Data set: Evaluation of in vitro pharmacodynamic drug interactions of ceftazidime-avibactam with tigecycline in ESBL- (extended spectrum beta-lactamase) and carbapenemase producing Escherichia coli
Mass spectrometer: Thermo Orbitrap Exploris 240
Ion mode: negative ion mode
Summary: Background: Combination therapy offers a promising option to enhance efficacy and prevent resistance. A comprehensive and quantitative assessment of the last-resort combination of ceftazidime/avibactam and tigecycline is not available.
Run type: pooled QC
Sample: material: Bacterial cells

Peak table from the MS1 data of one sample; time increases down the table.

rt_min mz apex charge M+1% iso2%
0.01 237.090 2.1e5 - - -
0.01 227.105 1.6e5 - - -
0.01 252.101 1.4e5 - - -
0.02 194.906 1.4e6 - - -
0.05 114.936 1.8e5 - - -
0.06 107.036 1.5e6 1 4 -
0.06 145.052 1.2e6 - - -
0.06 132.057 1.2e6 - - -
0.06 130.041 8.7e5 - - -
0.06 131.037 8.2e5 1 7 12
0.06 90.010 8.0e5 - - -
0.06 66.010 7.5e5 - - -
0.06 120.057 7.3e5 - - -
0.06 133.052 7.2e5 - - -
0.06 118.041 6.3e5 - - -
0.06 148.052 5.1e5 - - -
0.06 105.046 5.1e5 - - -
0.06 116.026 4.7e5 - - -
0.06 147.068 4.7e5 - - -
0.06 134.036 4.2e5 - - -
0.06 122.036 4.0e5 - - -
0.06 136.052 3.9e5 - - -
0.06 144.057 3.5e5 1 13 -
0.06 104.026 3.5e5 - - -
0.06 96.057 2.7e5 - - -
0.06 146.073 2.6e5 - - -
0.06 134.073 2.5e5 - - -
0.06 108.020 2.2e5 - - -
0.06 108.057 2.2e5 - - -
0.06 93.010 2.1e5 - - -
0.06 117.021 2.0e5 - - -
0.06 94.005 1.4e5 - - -
0.06 120.021 1.4e5 - - -
0.06 84.029 1.4e5 - - -
0.06 142.041 1.3e5 - - -
0.06 106.039 1.3e5 - - -
0.06 106.043 1.2e5 - - -
0.06 143.037 1.2e5 - - -
0.06 125.036 1.1e5 - - -
0.06 164.083 1.1e5 - - -
0.06 135.068 1.0e5 - - -
0.06 64.007 1.0e5 - - -
0.06 116.935 1.0e5 - - -
0.06 119.036 9.9e4 - - -
0.06 135.031 9.7e4 - - -
0.06 194.949 9.4e4 - - -
0.06 135.057 9.0e4 - - -
0.07 171.068 1.2e6 - - -
0.07 157.052 8.0e5 - - -
0.07 198.079 5.7e5 - - -
0.07 213.090 5.5e5 - - -
0.07 172.063 5.2e5 - - -
0.07 173.083 4.7e5 - - -
0.07 121.052 4.0e5 1 8 -
0.07 200.094 3.4e5 1 10 -
0.07 183.068 3.3e5 - - -
0.07 184.063 3.3e5 - - -
0.07 210.079 3.3e5 - - -
0.07 185.084 3.1e5 - - -
0.07 162.068 2.9e5 - - -
0.07 187.063 2.5e5 - - -
0.07 161.083 2.5e5 - - -
0.07 188.094 2.2e5 - - -
0.07 239.105 2.2e5 - - -
0.07 196.063 2.2e5 - - -
0.07 156.057 2.1e5 - - -
0.07 211.074 2.1e5 - - -
0.07 161.047 1.9e5 - - -
0.07 169.052 1.8e5 - - -
0.07 158.047 1.7e5 - - -
0.07 201.078 1.7e5 - - -
0.07 174.079 1.6e5 - - -
0.07 223.074 1.6e5 - - -
0.07 224.094 1.5e5 - - -
0.07 203.094 1.3e5 - - -
0.07 251.105 1.3e5 - - -
0.07 197.084 1.3e5 - - -
0.07 170.047 1.2e5 - - -
0.07 155.037 1.2e5 - - -
0.07 182.048 1.2e5 - - -
0.07 264.101 1.2e5 - - -
0.07 266.116 1.1e5 - - -
0.07 278.116 1.0e5 - - -
0.07 201.090 1.0e5 - - -
0.07 226.110 9.8e4 - - -
0.07 170.073 9.6e4 - - -
0.07 218.105 9.4e4 - - -
0.07 199.063 8.9e4 - - -
0.08 136.863 1.1e5 - - -
0.09 117.021 9.2e4 - - -
0.18 61.018 2.1e6 - - -
0.19 243.100 1.2e5 - - -
0.20 136.863 1.1e5 - - -
0.23 66.010 4.5e5 - - -
0.23 114.936 2.0e5 - - -
0.23 90.010 1.8e5 - - -
0.23 93.010 1.0e5 - - -
0.23 117.021 9.0e4 - - -
0.24 83.025 2.2e6 - - -
0.24 109.041 1.3e6 - - -
0.24 107.036 1.2e6 - - -
0.24 145.052 9.3e5 - - -
0.24 132.057 7.8e5 - - -
0.24 124.052 7.0e5 - - -
0.24 130.041 5.5e5 - - -
0.24 133.052 4.8e5 - - -
0.24 131.036 4.6e5 1 6 -
0.24 118.041 4.3e5 - - -
0.24 82.030 3.5e5 - - -
0.24 105.046 3.5e5 - - -
0.24 147.068 3.3e5 - - -
0.24 148.052 3.1e5 - - -
0.24 110.036 2.7e5 - - -
0.24 134.036 2.7e5 - - -
0.24 150.067 2.5e5 - - -
0.24 138.067 2.4e5 - - -
0.24 122.036 2.3e5 - - -
0.24 134.073 2.2e5 1 15 -
0.24 144.057 2.2e5 - - -
0.24 96.057 2.1e5 - - -
0.24 116.026 1.8e5 - - -
0.24 104.026 1.7e5 - - -
0.24 146.073 1.6e5 - - -
0.24 108.057 1.5e5 - - -
0.24 81.046 1.2e5 - - -
0.24 134.060 1.2e5 - - -
0.24 160.063 1.0e5 - - -
0.24 121.041 9.6e4 - - -
0.25 61.018 2.1e6 - - -
0.25 125.901 9.7e4 - - -
0.26 171.832 2.3e5 - - -
0.29 121.030 8.8e4 - - -
0.31 212.094 2.6e5 - - -
0.31 210.079 2.5e5 - - -
0.31 237.090 1.6e5 - - -
0.31 252.100 1.5e5 - - -
0.31 239.105 1.4e5 - - -
0.31 211.074 1.3e5 - - -
0.31 251.105 1.3e5 - - -
0.31 169.052 1.2e5 - - -
0.31 136.863 1.1e5 - - -
0.31 255.100 1.0e5 - - -
0.31 266.116 1.0e5 - - -
0.31 243.100 9.7e4 - - -
0.31 223.074 9.4e4 - - -
0.31 264.100 9.1e4 - - -
0.35 167.837 7.6e5 - - -
0.36 194.906 2.2e6 - - -
0.36 61.018 2.2e6 - - -
0.36 101.061 7.1e5 - - -
0.36 171.832 2.0e5 - - -
0.43 61.018 2.1e6 - - -
0.43 204.089 1.1e5 - - -
0.43 211.074 1.1e5 - - -
0.44 109.041 2.1e6 1 5 -
0.44 91.030 2.1e6 1 5 -
0.44 145.052 1.7e6 1 6 -
0.44 107.036 1.6e6 1 3 -
0.44 132.057 1.4e6 1 7 9
0.44 130.041 1.2e6 1 7 -
0.44 92.025 1.1e6 - - -
0.44 124.052 1.1e6 1 4 -
0.44 131.036 8.9e5 - - -
0.44 120.057 8.9e5 - - -
0.44 68.014 8.8e5 - - -
0.44 157.052 8.7e5 1 8 -
0.44 171.068 8.5e5 - - -
0.44 133.052 8.0e5 1 6 11
0.44 118.041 7.9e5 1 7 -
0.44 159.068 7.4e5 - - -
0.44 186.079 6.5e5 - - -
0.44 105.046 6.3e5 - - -
0.44 163.063 6.0e5 - - -
0.44 148.052 5.6e5 - - -
0.44 82.030 5.5e5 - - -
0.44 147.068 5.4e5 - - -
0.44 123.057 5.1e5 - - -
0.44 67.030 5.0e5 - - -
0.44 97.041 4.9e5 - - -
0.44 65.999 4.6e5 - - -
0.44 116.026 4.6e5 - - -
0.44 90.010 4.5e5 - - -
0.44 136.052 4.4e5 - - -
0.44 134.036 4.2e5 - - -
0.44 121.052 4.1e5 - - -
0.44 144.057 4.0e5 - - -
0.44 122.036 3.9e5 - - -
0.44 150.067 3.8e5 - - -
0.44 110.036 3.8e5 - - -
0.44 95.025 3.7e5 - - -
0.44 138.067 3.7e5 - - -
0.44 104.026 3.6e5 - - -
0.44 172.063 3.5e5 - - -
0.44 198.079 3.5e5 - - -
0.44 173.083 3.5e5 - - -
0.44 134.073 3.2e5 - - -
0.44 96.057 3.1e5 - - -
0.44 213.090 3.0e5 1 17 13
0.44 107.025 2.9e5 - - -
0.44 79.030 2.6e5 - - -
0.44 146.073 2.6e5 - - -
0.44 108.057 2.5e5 - - -
0.44 161.083 2.5e5 - - -
0.44 162.068 2.4e5 - - -
0.44 184.063 2.3e5 - - -
0.44 210.079 2.3e5 - - -
0.44 177.078 2.2e5 - - -
0.44 200.094 2.2e5 - - -
0.44 81.046 2.1e5 - - -
0.44 212.094 1.9e5 - - -
0.44 183.068 1.9e5 - - -
0.44 108.020 1.8e5 - - -
0.44 114.936 1.7e5 - - -
0.44 156.057 1.6e5 - - -
0.44 117.021 1.6e5 - - -
0.44 149.047 1.6e5 - - -
0.44 158.047 1.6e5 - - -
0.44 188.094 1.5e5 - - -
0.44 93.010 1.5e5 - - -
0.44 121.041 1.5e5 - - -
0.44 155.037 1.5e5 - - -
0.44 196.063 1.5e5 - - -
0.44 89.015 1.4e5 - - -
0.44 142.041 1.3e5 - - -
0.44 169.052 1.2e5 - - -
0.44 158.073 1.2e5 - - -
0.44 137.036 1.2e5 - - -
0.44 178.062 1.2e5 - - -
0.44 143.037 1.1e5 - - -
0.44 160.063 1.1e5 - - -
0.44 135.068 1.0e5 - - -
0.44 94.005 9.6e4 - - -
0.44 164.083 9.5e4 - - -
0.44 146.036 9.4e4 - - -
0.44 119.025 9.1e4 - - -
0.44 188.058 8.9e4 - - -
0.46 61.018 2.0e6 - - -
0.48 141.017 6.6e5 - - -
0.48 66.010 5.3e5 - - -
0.48 252.101 1.5e5 - - -
0.48 182.048 9.5e4 - - -
0.48 266.116 9.4e4 - - -
0.49 120.021 1.0e5 - - -
0.50 171.832 2.6e5 - - -
0.52 136.863 9.2e4 - - -
0.54 171.068 8.6e5 - - -
0.54 213.090 3.9e5 1 9 -
0.54 225.090 3.3e5 - - -
0.54 183.068 2.6e5 - - -
0.54 185.084 2.3e5 - - -
0.54 212.094 2.2e5 - - -
0.54 196.063 1.8e5 - - -
0.54 187.063 1.7e5 - - -
0.54 239.105 1.7e5 - - -
0.54 202.074 1.6e5 - - -
0.54 214.074 1.3e5 - - -
0.54 228.089 1.3e5 - - -
0.54 252.101 1.3e5 - - -
0.54 224.094 1.2e5 - - -
0.54 251.105 1.1e5 - - -
0.54 230.105 1.1e5 - - -
0.54 243.100 1.0e5 - - -
0.54 238.085 8.7e4 - - -
0.55 106.041 1.8e5 - - -
0.56 155.002 8.9e5 1 3 -
0.58 210.079 2.4e5 - - -
0.58 223.074 8.8e4 - - -
0.59 171.832 2.2e5 - - -
0.60 61.018 2.0e6 - - -
0.62 194.906 1.9e6 - - -
0.64 91.030 1.3e6 - - -
0.64 145.052 1.0e6 - - -
0.64 131.037 5.5e5 - - -
0.64 107.038 1.6e5 - - -
0.65 198.079 3.3e5 - - -
0.65 200.094 2.0e5 - - -
0.65 237.090 1.5e5 - - -
0.68 683.541 2.2e5 - - -
0.68 726.559 1.9e5 - - -
0.68 485.069 1.4e5 - - -
0.69 313.079 1.5e6 - - -
0.69 489.278 1.0e6 1 28 -
0.69 567.511 9.8e5 1 38 24
0.69 623.573 9.4e5 1 42 -
0.69 697.556 6.1e5 1 60 -
0.69 727.566 4.3e5 1 61 -
0.69 581.527 4.2e5 - - -
0.69 571.497 2.7e5 - - -
0.69 701.530 2.7e5 1 47 -
0.69 513.489 2.6e5 - - -
0.69 166.041 2.5e5 - - -
0.69 609.522 2.5e5 - - -
0.69 641.091 1.5e5 - - -
0.69 653.536 1.5e5 - - -
0.69 513.453 1.3e5 - - -
0.69 444.370 1.2e5 - - -
0.70 451.452 2.3e6 1 35 -
0.70 165.041 2.1e6 - - -
0.70 157.124 1.8e6 1 14 -
0.70 493.499 1.8e6 1 45 -
0.70 449.437 1.7e6 1 36 -
0.70 423.421 1.6e6 1 27 -
0.70 465.468 1.3e6 1 37 -
0.70 491.484 1.2e6 1 42 -
0.70 310.276 9.2e5 1 20 -
0.70 366.338 7.7e5 1 23 -
0.70 533.531 7.5e5 1 36 -
0.70 443.248 7.4e5 - - -
0.70 396.219 7.3e5 1 31 -
0.70 507.515 6.7e5 1 28 -
0.70 577.593 6.5e5 1 40 -
0.70 428.375 6.4e5 1 29 -
0.70 549.562 5.7e5 1 38 -
0.70 393.375 5.0e5 - - -
0.70 423.385 4.8e5 - - -
0.70 539.480 4.7e5 - - -
0.70 575.577 4.4e5 1 48 -
0.70 379.359 4.4e5 - - -
0.70 435.421 4.4e5 - - -
0.70 619.640 4.1e5 - - -
0.70 296.260 3.5e5 - - -
0.70 443.375 3.3e5 - - -
0.70 625.505 2.9e5 - - -
0.70 351.233 2.7e5 - - -
0.70 429.395 2.6e5 - - -
0.70 429.359 2.6e5 - - -
0.70 527.468 2.6e5 - - -
0.70 399.349 2.6e5 - - -
0.70 555.536 2.5e5 - - -
0.70 314.078 2.5e5 - - -
0.70 91.022 2.5e5 - - -
0.70 412.380 2.5e5 - - -
0.70 338.307 2.3e5 - - -
0.70 352.323 2.3e5 - - -
0.70 477.468 2.2e5 - - -
0.70 384.349 2.2e5 - - -
0.70 471.406 2.2e5 - - -
0.70 519.515 2.0e5 - - -
0.70 505.499 2.0e5 - - -
0.70 328.286 2.0e5 - - -
0.70 385.369 2.0e5 - - -
0.70 313.286 2.0e5 - - -
0.70 501.417 1.9e5 - - -
0.70 617.624 1.8e5 - - -
0.70 324.292 1.6e5 - - -
0.70 428.208 1.5e5 - - -
0.70 427.416 1.5e5 - - -
0.71 419.230 1.2e6 1 30 -
0.71 535.546 1.0e6 1 41 -
0.71 233.191 8.9e5 - - -
0.71 353.343 8.9e5 1 30 -
0.71 453.395 8.3e5 1 25 -
0.71 372.313 4.8e5 - - -
0.71 381.248 4.3e5 - - -
0.71 396.349 4.1e5 - - -
0.71 341.180 3.1e5 - - -
0.71 387.349 2.9e5 - - -
0.71 591.608 2.9e5 - - -
0.71 441.359 2.8e5 - - -
0.71 401.364 2.8e5 - - -
0.71 410.328 2.7e5 - - -
0.71 463.452 2.6e5 - - -
0.71 507.478 2.5e5 - - -
0.71 442.391 2.3e5 - - -
0.71 459.370 2.3e5 - - -
0.71 511.448 2.2e5 - - -
0.71 633.656 2.2e5 - - -
0.71 343.322 2.1e5 - - -
0.71 413.328 2.1e5 - - -
0.71 426.360 2.0e5 - - -
0.71 400.344 2.0e5 - - -
0.71 315.076 1.9e5 - - -
0.71 395.263 1.9e5 - - -
0.71 521.530 1.4e5 - - -
0.71 459.406 1.4e5 - - -
0.71 483.442 1.4e5 - - -
0.72 381.375 2.1e6 1 34 -
0.72 250.145 2.1e6 1 16 -
0.72 455.317 1.2e6 1 31 -
0.72 389.292 1.1e6 - - -
0.72 351.327 1.1e6 1 20 -
0.72 417.323 1.1e6 1 26 -
0.72 367.232 7.3e5 - - -
0.72 320.162 7.1e5 - - -
0.72 481.333 7.1e5 1 26 -
0.72 403.236 6.8e5 - - -
0.72 317.140 6.3e5 - - -
0.72 349.242 6.3e5 - - -
0.72 437.241 5.7e5 - - -
0.72 395.390 5.6e5 - - -
0.72 412.344 5.2e5 - - -
0.72 406.235 5.2e5 - - -
0.72 408.215 5.2e5 - - -
0.72 430.264 4.7e5 - - -
0.72 386.328 4.1e5 - - -
0.72 297.047 3.7e5 - - -
0.72 437.437 3.6e5 - - -
0.72 714.579 3.4e5 - - -
0.72 435.315 3.3e5 - - -
0.72 262.181 3.1e5 - - -
